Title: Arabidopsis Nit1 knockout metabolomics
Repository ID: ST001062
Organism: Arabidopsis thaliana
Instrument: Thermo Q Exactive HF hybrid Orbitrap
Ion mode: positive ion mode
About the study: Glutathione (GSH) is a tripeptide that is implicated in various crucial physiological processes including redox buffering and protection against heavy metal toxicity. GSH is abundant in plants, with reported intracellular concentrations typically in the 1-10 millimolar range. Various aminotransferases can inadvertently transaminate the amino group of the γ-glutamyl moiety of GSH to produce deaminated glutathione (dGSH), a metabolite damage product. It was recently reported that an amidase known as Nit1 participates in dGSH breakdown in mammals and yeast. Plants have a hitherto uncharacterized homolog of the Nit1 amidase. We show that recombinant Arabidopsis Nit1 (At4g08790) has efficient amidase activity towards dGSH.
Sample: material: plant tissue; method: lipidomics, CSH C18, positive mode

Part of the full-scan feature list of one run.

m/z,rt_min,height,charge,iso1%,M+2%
227.2120,2.98,7.2e5,-,-,-
211.1696,2.98,6.7e5,-,-,-
193.1589,2.98,6.3e5,-,-,-
209.1540,2.98,5.8e5,-,-,-
761.4836,2.98,5.5e5,1,58,-
175.1484,2.98,3.9e5,-,-,-
719.3450,2.98,3.7e5,1,63,-
810.5298,2.98,9.7e5,-,-,-
827.4927,2.98,8.3e5,-,-,-
310.3107,2.98,6.5e5,-,-,-
250.1780,2.98,6.0e5,-,-,-
455.3346,2.98,4.8e5,-,-,-
745.4889,2.98,4.6e5,1,51,-
393.2794,2.98,4.3e5,-,-,-
146.0636,2.98,4.3e5,-,-,-
371.2408,2.98,3.8e5,-,-,-
584.4403,2.98,3.7e5,-,-,-
266.1729,2.98,3.2e5,-,-,-
1154.0042,2.99,3.5e6,3,190,-
435.2699,2.99,8.8e5,1,23,-
1161.6651,2.99,8.3e5,3,119,-
429.2527,2.99,5.3e5,-,-,-
611.4672,2.99,5.0e5,1,45,-
970.6096,2.99,4.6e5,1,64,-
497.2402,2.99,3.8e5,-,-,-
362.3268,3.00,3.9e6,1,18,-
711.5759,3.00,1.2e6,1,37,-
327.2896,3.00,1.1e6,1,23,-
599.4092,3.01,1.6e6,-,-,-
801.4776,3.01,1.5e6,1,46,14
975.5652,3.01,1.2e6,1,55,21
575.2661,3.01,8.7e5,1,39,-
796.5194,3.01,7.8e5,1,53,-
597.2479,3.01,6.3e5,1,39,-
811.5337,3.01,5.1e5,-,-,-
991.5610,3.01,4.9e5,1,48,-
308.2076,3.01,3.8e5,-,-,-
140.0683,3.01,3.4e5,-,-,-
986.6053,3.01,3.3e5,1,56,-
550.3593,3.01,2.5e6,1,35,6
555.3147,3.01,1.8e6,1,30,7
792.5187,3.01,1.5e6,1,44,-
829.5064,3.01,8.7e5,1,51,20
284.2949,3.01,5.5e5,-,-,-
163.1330,3.02,1.5e6,-,-,-
799.4641,3.02,6.9e5,1,52,-
544.3638,3.02,6.3e5,1,37,-
830.4567,3.03,1.5e6,1,44,14
845.5029,3.03,1.2e6,1,46,-
815.4926,3.03,1.2e6,1,54,-
196.6194,3.03,6.3e5,-,-,-
840.5475,3.03,5.7e5,1,37,-
824.4410,3.03,4.4e5,-,-,-
196.6252,3.03,4.1e5,-,-,-
973.5506,3.04,1.5e6,1,53,-
846.4619,3.04,7.3e5,1,57,-
968.5954,3.04,3.9e5,1,66,-
827.4925,3.04,1.9e6,1,49,-
822.5362,3.04,4.7e5,1,48,-
745.4896,3.04,4.6e5,1,55,-
788.5421,3.04,3.6e5,1,39,-
141.0006,3.05,3.5e6,-,-,-
1143.9961,3.05,5.6e5,-,-,-
748.4765,3.05,5.1e5,-,-,-
214.0691,3.05,3.7e5,-,-,-
584.4399,3.05,3.4e5,-,-,-
1143.3278,3.05,3.2e5,-,-,-
427.7810,3.05,3.2e5,-,-,-
848.4799,3.06,5.6e5,-,-,-
848.2783,3.06,5.0e5,-,-,-
1060.0966,3.07,3.5e6,1,20,-
918.6616,3.07,2.2e6,2,117,-
150.3535,3.07,1.1e6,-,-,-
150.3574,3.07,6.9e5,-,-,-
796.5537,3.07,6.4e5,1,45,-
491.3522,3.07,6.4e5,-,-,-
150.6043,3.07,4.7e5,-,-,-
848.0781,3.07,4.0e5,1,14,-
214.0735,3.07,3.8e5,-,-,-
645.4655,3.07,3.7e5,-,-,-
492.3561,3.07,3.4e5,-,-,-
600.4168,3.07,2.6e6,-,-,-
1060.5979,3.07,1.9e6,-,-,-
181.1224,3.07,1.4e6,-,-,-
467.2796,3.07,1.0e6,1,33,-
848.6790,3.07,3.4e5,-,-,-
568.4232,3.07,3.3e5,-,-,-
1059.8459,3.08,2.6e6,2,105,-
1076.9007,3.08,1.3e6,3,183,-
395.2773,3.08,4.5e5,-,-,-
1082.5729,3.08,3.4e5,3,129,-
768.5179,3.08,3.4e5,1,40,-
780.5266,3.09,2.0e6,1,47,12
854.5553,3.09,4.2e5,1,45,-
422.3845,3.09,3.5e5,-,-,-
426.7732,3.09,3.5e5,2,46,-
741.4711,3.09,3.4e5,1,42,-
607.2922,3.10,3.4e6,1,39,9
599.4102,3.10,2.9e6,-,-,-
450.3794,3.10,1.6e6,1,27,-
